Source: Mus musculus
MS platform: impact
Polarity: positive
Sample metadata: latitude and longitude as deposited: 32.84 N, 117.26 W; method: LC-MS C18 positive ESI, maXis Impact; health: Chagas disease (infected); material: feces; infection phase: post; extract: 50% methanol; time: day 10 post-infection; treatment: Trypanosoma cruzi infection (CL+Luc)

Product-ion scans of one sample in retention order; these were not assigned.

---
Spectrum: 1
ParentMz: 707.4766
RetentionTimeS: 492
mass_to_charge: [87.0468, 103.0447, 108.0886, 115.0782, 117.0956, 131.0750, 133.0870, 175.1377, 186.1292, 233.1770, 371.2294, 389.2522, 463.2516, 505.3364, 579.3392, 603.4131, 637.3749, 667.4186, 704.1079, 704.4377, 705.4378, 705.9710]
rel_int: [4374, 7770, 3163, 4923, 10000, 6484, 4138, 9529, 4219, 5896, 3281, 7693, 4100, 3671, 3866, 3047, 3203, 4451, 3437, 4490, 6132, 4100]

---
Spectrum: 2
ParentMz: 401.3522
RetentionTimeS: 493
mass_to_charge: [81.0741, 95.0894, 97.0685, 107.0890, 109.0681, 109.1044, 110.0714, 121.1040, 123.0835, 133.1043, 135.1195, 145.1040, 147.1194, 149.1355, 159.1200, 161.1351, 175.1505, 177.1300, 299.2387, 365.3216, 383.3323, 384.3368]
rel_int: [710, 995, 6333, 642, 10000, 748, 805, 870, 1794, 637, 744, 690, 866, 844, 788, 829, 674, 839, 1511, 732, 2622, 787]

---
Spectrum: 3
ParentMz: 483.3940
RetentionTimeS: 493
mass_to_charge: [187.0389, 321.2789, 453.3669, 481.2545, 481.3669]
rel_int: [779, 971, 1268, 641, 10000]

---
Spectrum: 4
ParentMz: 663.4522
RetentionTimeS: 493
mass_to_charge: [87.0480, 99.0847, 103.0424, 108.0886, 115.0764, 117.0941, 131.0746, 137.1117, 157.1246, 175.1355, 233.1755, 255.1576, 375.2015, 389.2538, 433.2369, 447.2990, 491.2844, 607.3732, 634.4265, 634.9323, 638.4949, 661.4640]
rel_int: [3566, 2600, 2451, 3223, 1441, 10000, 1233, 1516, 2035, 5779, 2972, 1545, 2422, 2422, 2882, 1545, 2035, 2422, 3639, 2466, 1352, 7308]

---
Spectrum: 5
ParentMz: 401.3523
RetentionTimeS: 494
mass_to_charge: [81.0742, 95.0895, 97.0685, 107.0893, 109.0682, 109.1043, 110.0715, 121.1044, 123.0833, 133.1040, 135.1204, 147.1198, 149.1355, 159.1201, 161.1363, 163.1148, 175.1507, 177.1296, 271.2082, 299.2388, 365.3217, 383.3329]
rel_int: [764, 839, 6890, 697, 10000, 687, 764, 957, 1862, 724, 821, 845, 858, 748, 692, 545, 537, 820, 542, 1270, 679, 2197]

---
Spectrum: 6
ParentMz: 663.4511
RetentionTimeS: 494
mass_to_charge: [87.0471, 103.0439, 108.0908, 117.0937, 157.1080, 161.0829, 175.1366, 233.1768, 313.2008, 331.2095, 351.2153, 375.2078, 389.2540, 433.2386, 447.2946, 491.2792, 545.3545, 607.3546, 634.4162, 660.4460, 661.4576]
rel_int: [3626, 2162, 2724, 10000, 2589, 2071, 6328, 3198, 2341, 1892, 1960, 3243, 2432, 3332, 2139, 2611, 2004, 1960, 5877, 2972, 9298]

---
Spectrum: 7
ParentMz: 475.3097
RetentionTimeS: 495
mass_to_charge: [251.0489, 252.0505, 307.1117, 308.1148, 309.1187, 363.1260, 363.1736, 364.1780, 419.2290, 473.3283]
rel_int: [9434, 2278, 8970, 2468, 607, 549, 10000, 2803, 833, 439]

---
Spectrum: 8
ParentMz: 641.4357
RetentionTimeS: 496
mass_to_charge: [87.0480, 99.0846, 115.0731, 117.0944, 137.1087, 157.1229, 175.1327, 233.1785, 331.1677, 389.2462, 447.2508, 447.3017, 505.2949, 542.2408, 563.3420, 581.3861, 581.7280, 582.0469, 586.3937, 612.4165, 612.9221]
rel_int: [6270, 4654, 2731, 7300, 2172, 2786, 5630, 2675, 3009, 3399, 2396, 3706, 3037, 2118, 2145, 3428, 2926, 2118, 2536, 6521, 10000]

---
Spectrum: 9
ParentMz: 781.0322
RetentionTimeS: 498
mass_to_charge: [87.0487, 99.0836, 103.0412, 108.0891, 115.0782, 117.0944, 131.0741, 133.0890, 137.1093, 157.1235, 175.1370, 186.1256, 215.1462, 233.1772, 291.2142, 313.2047, 389.2599, 505.3396, 609.3475, 667.3793, 725.4344, 779.5163]
rel_int: [5123, 4632, 2055, 8061, 5610, 10000, 1648, 1877, 3492, 5189, 7555, 4062, 1648, 5107, 1778, 2986, 2138, 1713, 2120, 2186, 2203, 3101]

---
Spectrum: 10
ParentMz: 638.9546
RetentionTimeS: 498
mass_to_charge: [115.0769, 117.0923, 175.1361, 186.1277, 233.1770, 393.0886, 505.3318, 525.1720, 563.3449, 581.2471, 581.3795, 603.4016, 612.4179, 612.9203, 621.3867, 635.4323, 635.7316, 635.9359, 636.0750, 636.4069, 637.3039, 637.4183]
rel_int: [2681, 6880, 4795, 3350, 2654, 2681, 4072, 2397, 3015, 5698, 2886, 2603, 10000, 4485, 2578, 9795, 6265, 3582, 3169, 3892, 2732, 2371]

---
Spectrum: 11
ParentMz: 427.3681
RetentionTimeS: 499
mass_to_charge: [81.0737, 109.1054, 135.0837, 135.1204, 137.0991, 149.0992, 163.1146, 165.0939, 166.0967, 173.1002, 175.1139, 177.0920, 177.1304, 179.1080, 189.0958, 191.1109, 201.1298, 203.1073, 205.1254, 206.1288, 219.1418, 231.1392]
rel_int: [313, 450, 453, 498, 944, 1122, 879, 10000, 751, 327, 421, 1076, 670, 303, 508, 953, 363, 891, 1476, 347, 431, 320]

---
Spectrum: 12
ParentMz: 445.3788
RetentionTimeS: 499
mass_to_charge: [69.0752, 83.0885, 107.0880, 109.0672, 139.0827, 149.0983, 163.1137, 165.0938, 166.0994, 175.1172, 177.0933, 189.0957, 191.1110, 203.1091, 205.1238, 219.1415, 231.1405, 245.1535, 427.3591, 428.3633, 443.2910, 443.3301]
rel_int: [784, 497, 504, 802, 746, 1425, 1132, 10000, 1001, 671, 1692, 740, 1803, 1020, 1698, 1692, 840, 560, 858, 560, 696, 647]
